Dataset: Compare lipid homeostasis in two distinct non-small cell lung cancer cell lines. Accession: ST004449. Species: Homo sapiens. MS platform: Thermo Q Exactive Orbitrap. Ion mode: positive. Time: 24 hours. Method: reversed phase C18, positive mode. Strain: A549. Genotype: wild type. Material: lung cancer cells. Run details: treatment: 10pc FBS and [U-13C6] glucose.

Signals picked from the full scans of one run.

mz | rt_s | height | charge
897.1418 | 861 | 3.0e5 | -
841.1921 | 861 | 3.0e5 | -
929.7192 | 861 | 2.8e5 | -
806.6057 | 861 | 2.6e5 | -
654.6359 | 861 | 2.5e5 | -
1006.8595 | 861 | 2.4e5 | -
355.2837 | 861 | 2.3e5 | -
237.0788 | 861 | 2.2e5 | -
838.7745 | 862 | 2.5e6 | -
919.6839 | 862 | 2.4e6 | 1
839.7771 | 862 | 2.4e6 | 1
854.7352 | 862 | 2.1e6 | -
855.7392 | 862 | 2.0e6 | -
802.6672 | 862 | 1.6e6 | 1
853.6550 | 862 | 1.4e6 | 1
922.6582 | 862 | 1.3e6 | 1
1040.9690 | 862 | 9.1e5 | 1
861.7609 | 862 | 8.6e5 | 1
838.1824 | 862 | 6.8e5 | 1
905.6706 | 862 | 5.8e5 | 1
955.6007 | 862 | 5.7e5 | 1
923.7004 | 862 | 4.9e5 | 1
865.7714 | 862 | 4.4e5 | -
909.6866 | 862 | 4.3e5 | -
894.6940 | 862 | 4.0e5 | -
874.7428 | 862 | 3.3e5 | -
911.6905 | 862 | 3.3e5 | -
896.1424 | 862 | 3.2e5 | -
927.7136 | 862 | 3.1e5 | -
977.6414 | 862 | 3.0e5 | -
931.7242 | 862 | 2.7e5 | -
1001.6872 | 862 | 2.6e5 | 1
744.6729 | 862 | 2.6e5 | 1
785.6242 | 862 | 2.6e5 | -
761.6702 | 862 | 2.4e5 | -
989.8616 | 863 | 1.7e6 | 1
1026.9290 | 863 | 6.5e5 | 1
824.6516 | 863 | 4.6e5 | -
1179.7970 | 863 | 2.3e5 | -
717.6133 | 863 | 2.3e5 | -
872.7231 | 865 | 3.1e5 | 1
634.6120 | 865 | 2.6e5 | -
808.6220 | 866 | 9.8e5 | 1
870.7101 | 866 | 4.9e5 | 1
830.6025 | 866 | 3.9e5 | 1
863.6974 | 867 | 3.1e6 | 1
604.6023 | 867 | 8.3e5 | 1
644.5935 | 867 | 6.5e5 | 1
608.6155 | 867 | 4.8e5 | 1
646.6015 | 867 | 4.6e5 | 1
616.6422 | 867 | 4.5e5 | 1
867.7079 | 867 | 4.2e5 | 1
618.6490 | 867 | 4.2e5 | 1
614.6360 | 867 | 4.0e5 | 1
620.6560 | 867 | 3.9e5 | -
610.6223 | 867 | 3.1e5 | -
658.6402 | 867 | 3.0e5 | -
612.6288 | 867 | 2.8e5 | 1
921.6536 | 867 | 2.7e5 | -
622.6126 | 867 | 3.4e5 | -
656.6344 | 867 | 2.9e5 | -
654.6267 | 867 | 2.7e5 | 1
560.6009 | 867 | 2.5e5 | -
624.6194 | 867 | 2.5e5 | -
626.6261 | 867 | 2.3e5 | -
548.5612 | 868 | 3.4e5 | -
552.5737 | 868 | 3.2e5 | -
590.5589 | 868 | 3.0e5 | 1
540.5338 | 868 | 2.8e5 | -
858.7013 | 868 | 2.6e5 | -
580.5260 | 868 | 2.5e5 | -
628.5518 | 869 | 1.4e6 | 1
550.5681 | 869 | 3.1e5 | 1
588.5531 | 869 | 2.9e5 | -
592.5662 | 869 | 2.5e5 | -
633.5062 | 870 | 4.3e5 | 1
850.6670 | 872 | 2.6e5 | -
630.6183 | 873 | 3.0e6 | 1
670.6102 | 873 | 2.6e6 | 1
634.6316 | 873 | 1.5e6 | 1
648.6285 | 873 | 1.5e6 | 1
672.6173 | 873 | 1.5e6 | 1
682.6519 | 873 | 1.4e6 | 1
676.6306 | 873 | 9.4e5 | 1
680.6439 | 873 | 8.8e5 | -
644.6651 | 873 | 8.6e5 | 1
650.6355 | 873 | 7.8e5 | 1
660.6689 | 873 | 6.1e5 | 1
646.6718 | 873 | 5.5e5 | 1
686.6642 | 873 | 5.5e5 | 1
654.6490 | 873 | 5.4e5 | 1
658.6625 | 873 | 5.1e5 | 1
664.6816 | 873 | 3.0e5 | -
876.6880 | 873 | 2.7e5 | -
636.6386 | 874 | 1.1e6 | 1
640.6518 | 874 | 1.0e6 | 1
638.6458 | 874 | 8.5e5 | 1
802.6326 | 874 | 1.4e6 | 1
636.5840 | 874 | 6.8e5 | 1
316.2834 | 874 | 6.8e5 | -
639.5926 | 874 | 5.2e5 | -
625.6078 | 874 | 5.1e5 | -
824.6162 | 874 | 4.4e5 | 1
806.6455 | 874 | 4.1e5 | 1
809.6654 | 874 | 3.3e5 | -
354.3482 | 874 | 2.5e5 | -
624.6043 | 874 | 2.4e5 | -
603.6152 | 874 | 2.2e5 | -
614.5713 | 875 | 1.7e6 | 1
341.3046 | 875 | 1.3e6 | 1
622.5371 | 875 | 1.2e6 | 1
632.5709 | 875 | 1.1e6 | 1
630.5642 | 875 | 1.0e6 | 1
344.3146 | 875 | 9.2e5 | 1
592.5782 | 875 | 7.7e5 | 1
617.5818 | 875 | 7.2e5 | 1
590.5720 | 875 | 6.7e5 | -
629.6216 | 875 | 6.2e5 | -
627.6154 | 875 | 6.1e5 | -
640.5969 | 875 | 5.8e5 | 1
596.5917 | 875 | 5.5e5 | 1
624.5436 | 875 | 5.3e5 | 1
591.5745 | 875 | 4.8e5 | -
638.5909 | 875 | 4.6e5 | -
628.6181 | 875 | 4.2e5 | -
836.6948 | 875 | 4.0e5 | -
324.3102 | 875 | 4.0e5 | -
326.3170 | 875 | 4.0e5 | -
588.5656 | 875 | 3.9e5 | -
598.5983 | 875 | 3.8e5 | -
646.6183 | 875 | 3.7e5 | -
626.6105 | 875 | 3.7e5 | -
346.3213 | 875 | 3.6e5 | -
602.6116 | 875 | 3.5e5 | -
600.6052 | 875 | 3.4e5 | -
644.6128 | 875 | 3.3e5 | 1
328.3236 | 875 | 2.6e5 | -
626.5518 | 875 | 2.6e5 | -
599.6011 | 875 | 2.5e5 | -
814.7148 | 875 | 2.5e5 | -
356.3548 | 875 | 2.4e5 | -
627.5557 | 875 | 2.3e5 | -
313.2732 | 876 | 9.0e5 | 1
582.5445 | 876 | 8.5e5 | 1
584.5515 | 876 | 3.4e5 | 1
589.5687 | 876 | 3.3e5 | -
623.6012 | 876 | 3.1e5 | -
604.6200 | 876 | 2.8e5 | -
635.5009 | 877 | 4.1e5 | 1
606.6262 | 877 | 2.7e5 | -
701.5324 | 877 | 2.4e5 | 1
832.6637 | 880 | 4.9e5 | 1
844.6792 | 881 | 1.4e6 | 1
852.6831 | 881 | 1.2e6 | 1
848.6911 | 881 | 1.0e6 | -
828.6487 | 881 | 9.0e5 | 1
1572.4291 | 881 | 8.1e5 | -
902.8171 | 881 | 6.8e5 | 1
859.7303 | 881 | 6.8e5 | 1
855.7136 | 881 | 6.7e5 | -
856.7180 | 881 | 6.3e5 | -
661.6165 | 881 | 6.3e5 | 1
857.7240 | 881 | 6.1e5 | 1
831.6598 | 881 | 5.0e5 | -
780.6258 | 881 | 3.7e5 | 1
869.6677 | 881 | 3.2e5 | -
835.6718 | 881 | 3.1e5 | -
871.6747 | 881 | 3.0e5 | -
781.4580 | 881 | 2.7e5 | -
850.6333 | 881 | 2.6e5 | 1
895.7161 | 881 | 2.6e5 | -
907.7722 | 881 | 2.6e5 | -
771.6782 | 881 | 2.5e5 | -
873.6829 | 881 | 2.5e5 | -
920.8590 | 881 | 2.4e5 | -
603.5328 | 881 | 2.4e5 | -
879.7418 | 881 | 2.0e6 | 1
840.3858 | 881 | 1.9e6 | 1
1573.4296 | 881 | 1.3e6 | 1
847.6873 | 881 | 1.1e6 | -
769.6736 | 881 | 1.1e6 | -
849.6943 | 881 | 1.0e6 | 1
423.2951 | 881 | 2.5e5 | -
816.3426 | 881 | 2.3e5 | -
697.6594 | 882 | 6.2e5 | -
866.6596 | 882 | 4.7e5 | 1
815.5529 | 882 | 2.5e5 | -
828.6843 | 882 | 2.5e5 | -
370.3544 | 883 | 9.1e5 | -
369.3510 | 886 | 3.0e6 | -
906.2590 | 886 | 1.9e6 | 1
851.7392 | 886 | 2.5e5 | -
839.6970 | 887 | 3.0e6 | 1
821.7327 | 887 | 1.0e6 | 1
829.7561 | 887 | 5.9e5 | 1
653.6286 | 887 | 4.7e5 | 1
660.5920 | 887 | 4.0e5 | 1
752.6767 | 887 | 3.5e5 | 1
618.5932 | 887 | 3.4e5 | -
887.7493 | 887 | 2.6e5 | -
